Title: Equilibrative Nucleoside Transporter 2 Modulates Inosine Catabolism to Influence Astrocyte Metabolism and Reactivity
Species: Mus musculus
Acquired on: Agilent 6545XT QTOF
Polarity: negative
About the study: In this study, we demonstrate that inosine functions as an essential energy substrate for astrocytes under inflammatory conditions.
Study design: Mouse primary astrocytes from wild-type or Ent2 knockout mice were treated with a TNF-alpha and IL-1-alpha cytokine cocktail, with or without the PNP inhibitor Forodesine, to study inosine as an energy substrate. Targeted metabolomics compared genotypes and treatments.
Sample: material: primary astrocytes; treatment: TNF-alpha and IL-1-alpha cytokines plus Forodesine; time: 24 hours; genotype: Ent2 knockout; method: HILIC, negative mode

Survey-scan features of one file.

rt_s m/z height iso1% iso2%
229 1067.0 3.9e2 - -
229 387.0 2.6e5 5 1
229 469.0 1.4e5 6 1
229 551.0 7.7e4 8 1
229 633.0 6.5e4 8 1
229 715.0 4.3e4 9 2
229 797.0 1.2e4 12 -
229 879.0 4.0e3 15 -
229 961.0 2.0e3 19 -
229 345.0 1.5e3 - -
229 1059.0 1.2e3 - -
229 1141.0 6.8e2 - -
229 1043.0 6.7e2 - -
229 821.0 6.2e2 - -
229 985.0 6.1e2 - -
229 1223.0 4.7e2 - -
230 143.0 2.8e3 - -
230 657.0 1.3e3 - -
230 739.0 1.1e3 - -
230 919.0 7.6e2 - -
230 903.0 5.6e2 - -
230 224.0 3.0e3 - -
230 575.0 1.4e3 - -
230 493.0 1.4e3 - -
230 755.0 1.2e3 - -
230 263.0 1.1e3 - -
230 837.0 1.1e3 - -
230 509.0 6.4e2 - -
230 1001.0 6.1e2 - -
230 97.0 5.7e2 - -
231 411.0 2.7e3 - -
231 345.0 2.7e3 - -
231 329.0 2.4e3 - -
231 591.0 1.7e3 - -
231 673.0 1.5e3 - -
231 427.0 1.1e3 - -
231 770.9 1.0e3 - -
231 852.9 7.3e2 - -
231 1016.9 6.3e2 - -
231 934.9 6.2e2 - -
231 427.0 1.2e3 - -
231 509.0 1.1e3 - -
231 360.9 1.0e3 - -
231 688.9 7.9e2 - -
232 181.0 1.2e3 - -
232 247.0 1.1e3 - -
232 606.9 1.1e3 - -
232 524.9 8.1e2 - -
232 599.0 5.8e2 - -
232 786.9 5.5e2 - -
232 704.9 4.9e2 - -
232 622.9 6.4e2 - -
232 442.9 5.6e2 - -
233 361.0 8.8e2 - -
233 337.0 5.3e2 - -
233 540.9 4.7e2 - -
233 376.9 4.3e2 - -
233 157.0 6.1e3 - -
234 156.0 4.6e2 - -
235 88.0 5.6e2 - -
235 201.0 3.7e2 - -
235 221.0 8.0e2 - -
236 119.0 5.8e3 7 -
236 227.1 1.5e3 - -
236 159.0 3.8e2 - -
237 217.0 5.0e2 - -
237 278.9 4.9e2 - -
240 100.9 4.7e3 - -
240 74.0 1.6e3 - -
240 128.0 7.8e2 - -
240 145.1 1.5e4 5 -
240 127.1 2.4e3 - -
240 83.0 2.1e3 - -
240 101.1 8.8e2 - -
240 167.0 8.6e2 - -
240 84.0 3.9e2 - -
241 98.9 1.6e4 - -
241 183.0 8.6e2 - -
241 85.0 7.3e2 - -
244 131.0 3.8e2 - -
245 104.0 2.2e3 - -
246 61.0 3.8e2 - -
247 168.0 3.8e2 - -
248 99.0 5.0e2 - -
248 197.0 3.9e2 - -
248 242.1 1.5e4 7 -
248 316.1 5.9e3 10 -
248 171.0 8.5e2 - -
252 85.0 2.1e4 4 10
252 129.0 1.6e3 - -
252 167.0 6.0e2 - -
252 151.0 4.2e2 - -
254 131.0 4.4e2 - -
255 536.1 1.3e3 - -
256 214.0 7.3e3 6 -
256 79.0 1.6e3 - -
257 140.0 1.0e3 - -
257 83.0 1.5e3 - -
258 98.9 1.6e4 - -
258 100.9 4.4e3 - -
262 161.0 3.4e3 - -
262 125.0 8.7e2 - -
262 239.1 4.4e2 - -
263 179.1 5.4e4 4 -
263 87.0 3.4e3 - -
263 359.1 9.7e2 - -
263 71.0 6.4e2 - -
263 101.0 5.6e2 - -
263 97.0 3.8e2 - -
264 99.0 1.1e3 - -
265 117.0 1.7e3 - -
267 73.0 8.8e3 - -
268 421.1 7.0e3 13 7
268 88.0 2.7e3 - -
268 130.1 1.9e3 - -
268 306.1 1.9e3 - -
268 459.0 6.6e2 - -
268 115.0 4.9e2 - -
268 103.0 4.6e2 - -
269 174.0 2.0e3 - -
269 147.0 6.6e2 - -
269 129.0 4.6e2 - -
269 457.0 4.0e2 - -
270 419.1 3.8e3 16 -
271 128.0 4.3e3 - -
271 184.0 2.1e3 - -
271 168.0 1.3e3 - -
271 331.1 4.2e2 - -
271 74.0 4.0e2 - -
272 102.1 2.6e4 3 -
272 146.0 2.1e4 5 -
275 61.0 4.3e2 - -
276 307.1 7.6e2 - -
278 170.0 8.0e2 - -
278 88.0 7.9e3 - -
278 132.0 7.5e3 5 -
278 154.0 5.0e2 - -
279 133.0 4.3e3 - -
279 115.0 4.2e3 - -
279 71.0 4.0e3 - -
279 89.0 1.2e3 - -
280 73.0 2.6e3 - -
281 110.1 4.2e2 - -
282 225.1 2.4e3 - -
282 160.1 6.9e2 - -
282 116.1 3.9e2 - -
284 157.0 7.2e2 - -
288 61.0 5.0e2 - -
290 386.0 6.0e3 7 6
290 424.0 5.7e2 - -
291 81.0 1.6e3 - -
291 79.0 3.0e3 - -
301 346.1 2.0e3 - -
305 628.1 4.0e2 - -
306 606.1 1.0e4 13 3
306 644.0 9.9e2 - -
307 97.0 7.9e3 - -
307 121.0 2.2e3 - -
307 190.0 6.0e2 - -
307 662.1 1.7e3 24 -
307 540.1 1.5e3 - -
307 80.0 1.1e3 - -
308 165.0 4.6e2 - -
309 333.1 1.4e3 - -
310 157.0 4.9e2 - -
312 197.0 5.7e2 - -
312 61.0 3.9e2 - -
313 154.9 1.2e3 - -
313 173.0 1.2e3 - -
313 95.0 1.0e3 - -
313 487.1 5.0e2 - -
315 77.0 1.3e3 - -
315 323.0 1.0e3 - -
315 63.0 4.9e2 - -
315 79.0 5.9e4 - -
315 146.0 3.2e3 - -
315 210.0 2.0e3 - -
315 248.0 1.1e3 - -
315 232.0 6.8e2 - -
316 121.0 2.4e3 - -
316 524.1 2.2e3 - -
317 129.0 7.2e2 - -
317 111.0 4.1e2 - -
317 85.0 5.4e3 - -
318 77.0 4.5e3 - -
318 197.0 5.9e2 - -
318 173.0 1.4e3 - -
318 134.0 6.1e2 - -
319 141.0 4.2e2 - -
320 445.1 2.0e3 - -
320 565.0 1.8e3 - -
320 369.0 4.4e2 - -
321 347.0 1.9e4 7 -
321 385.0 1.0e3 - -
323 154.9 1.3e3 - -
324 190.0 8.4e2 - -
324 165.0 4.8e2 - -
325 178.9 7.5e2 - -
325 422.5 2.7e3 17 -
325 423.0 9.1e2 - -
326 254.9 1.0e3 - -
326 232.9 1.0e3 - -
326 428.9 7.9e2 - -
326 234.9 6.3e2 - -
326 314.9 4.6e2 - -
327 176.9 8.0e3 - -
327 292.9 3.7e3 - -
327 63.0 2.9e3 - -
327 354.1 2.9e3 - -
327 174.9 1.3e3 - -
327 414.8 1.2e3 - -
327 390.9 1.0e3 - -
327 330.9 9.6e2 - -
327 334.9 8.4e2 - -
327 216.9 8.3e2 - -
327 314.9 6.2e2 - -
327 526.8 4.4e2 - -
327 79.0 4.5e5 - -
327 97.0 1.4e5 - -
327 194.9 1.5e4 - -
327 236.9 3.5e3 - -
327 278.9 2.8e3 - -
327 81.0 1.5e3 - -
327 156.9 1.0e3 - -
327 250.0 6.8e2 - -
327 296.9 6.5e2 - -
327 99.0 6.0e2 - -
327 129.0 5.3e2 - -
327 260.9 4.9e2 - -
327 259.0 4.4e2 - -
327 316.9 4.0e2 - -
328 158.9 6.4e2 - -
328 199.0 5.7e2 - -
328 488.9 4.1e2 - -
328 412.9 3.7e2 - -
329 426.0 1.7e4 7 -
329 524.0 4.5e2 - -
330 322.0 1.2e3 - -
332 167.0 3.4e3 - -
333 185.0 1.2e3 - -
334 140.0 5.2e3 - -
334 238.0 5.8e2 - -
335 338.1 1.5e3 - -
336 73.0 5.2e2 - -
336 73.0 1.0e3 - -
336 117.0 8.5e2 - -
339 85.0 5.3e3 - -
339 83.0 4.6e2 - -
340 101.0 2.3e3 - -
340 189.0 4.2e2 - -
340 145.0 4.1e2 - -
341 726.1 2.0e3 - -
341 362.6 1.3e3 - -
342 403.0 1.4e3 - -
344 112.0 6.8e2 - -
344 85.0 9.8e3 - -
344 280.0 4.6e2 - -
345 87.0 1.5e4 3 -
345 168.0 4.3e3 - -
345 191.0 1.5e4 - -
345 129.0 2.3e3 - -
345 242.1 7.0e2 - -
346 147.0 1.1e3 - -
346 111.0 1.2e4 - -
346 59.0 3.9e2 - -
347 234.9 4.4e2 - -
348 174.9 1.0e3 - -
348 86.0 4.7e2 - -
348 103.0 4.4e2 - -
348 295.0 1.8e3 16 -
349 337.0 6.0e2 - -
350 592.1 8.7e2 - -
350 192.0 9.0e2 - -
350 165.0 4.1e2 - -
352 294.0 4.3e2 - -
353 579.0 1.9e4 10 -
353 173.0 4.3e2 - -
354 426.0 8.6e2 - -
354 201.0 3.7e2 - -
354 506.0 5.7e4 5 1
354 320.1 6.8e3 9 -
354 302.1 4.5e3 11 -
354 240.1 1.7e3 - -
354 216.1 7.4e2 - -
354 588.0 5.4e2 - -
354 217.0 5.0e2 - -
354 158.9 3.8e2 - -
355 543.9 1.5e3 - -
355 110.0 1.3e3 - -
355 528.0 9.2e2 - -
358 97.0 4.0e3 - -
358 234.9 4.1e2 - -
359 174.9 9.7e2 - -
360 59.0 4.2e2 - -
360 85.0 5.4e3 - -
362 436.1 1.8e3 - -
362 442.0 9.5e2 - -
363 259.0 1.0e3 - -
364 85.0 4.5e3 7 -
364 141.0 4.0e2 - -
365 165.0 5.3e2 - -
365 197.0 4.5e2 - -
365 173.1 4.4e2 - -
366 136.9 3.8e2 - -
366 173.0 1.2e3 - -
367 154.9 1.0e3 - -
367 190.0 1.2e3 - -
370 483.0 6.6e3 8 -
370 305.1 2.3e3 - -
370 306.1 1.1e3 - -
370 305.6 6.6e2 - -
370 304.1 6.4e2 - -
370 520.9 5.1e2 - -
371 611.1 3.8e4 14 6
371 272.1 1.3e3 - -
371 649.1 8.8e2 - -
371 742.1 5.1e2 - -
371 633.1 6.3e2 - -
371 128.0 4.2e2 - -
373 85.0 2.7e3 - -
374 295.0 5.1e2 - -
374 85.0 2.9e3 - -
374 77.0 1.5e3 - -
374 192.0 3.7e2 - -
379 535.1 5.7e2 - -
381 85.0 2.4e3 - -
381 79.0 6.7e3 - -
382 482.0 1.5e3 - -
387 145.1 1.3e3 - -
388 79.0 6.3e3 - -
388 85.0 2.0e3 - -
389 295.0 5.2e2 - -
389 522.0 2.0e3 - -
396 176.9 3.7e2 - -
398 79.0 4.1e3 - -
402 121.0 2.6e3 - -
403 79.0 4.0e3 - -
403 85.0 5.4e2 - -
408 85.0 5.4e2 - -
409 79.0 3.3e3 - -
411 159.1 4.2e2 - -
411 234.0 4.0e2 - -
413 79.0 2.9e3 - -
413 176.9 4.0e2 - -
416 79.0 3.0e3 - -
423 79.0 2.8e3 - -
424 85.0 4.8e2 - -
429 79.0 2.5e3 - -
434 234.0 4.0e2 - -
436 79.0 2.1e3 - -
439 156.9 4.7e2 - -
440 79.0 1.8e3 - -
440 116.9 3.8e2 - -
442 165.0 7.9e2 - -
443 79.0 1.9e3 - -
446 79.0 2.1e3 - -
447 234.0 4.0e2 - -
448 79.0 1.8e3 - -
448 194.9 7.0e2 - -
448 85.0 4.8e2 - -
452 85.0 3.9e2 - -
454 62.0 5.4e2 - -
456 1239.9 3.7e2 - -
457 1239.6 4.1e2 - -
463 234.0 4.1e2 - -
467 234.0 4.5e2 - -
468 79.0 1.7e3 - -
469 197.0 1.8e3 - -
480 233.9 4.5e2 - -
482 79.0 1.6e3 - -
482 155.9 7.5e2 - -
483 197.0 1.9e3 - -
485 83.0 3.9e2 - -
486 175.0 7.1e2 - -
486 80.9 4.7e2 - -
492 79.0 1.4e3 - -
508 79.0 1.2e3 - -
517 259.6 6.4e2 - -
519 194.9 7.7e2 - -
520 66.0 4.0e2 - -
520 303.5 3.7e2 - -
522 179.0 5.6e2 - -
522 164.0 5.2e2 - -
523 435.1 9.9e2 - -
525 121.0 2.4e3 - -
526 79.0 1.3e3 - -
526 85.0 5.6e2 - -
528 197.0 1.9e3 - -
530 79.0 1.1e3 - -
532 77.0 1.0e4 - -
533 197.0 2.1e3 14 -
533 683.3 1.1e3 - -
534 119.0 2.9e3 - -
535 136.9 2.2e3 - -
536 173.0 1.0e4 9 -
538 156.9 6.4e2 - -
539 95.0 2.1e3 - -
540 154.9 7.9e3 - -
541 79.0 8.6e2 - -
544 79.0 8.8e2 - -
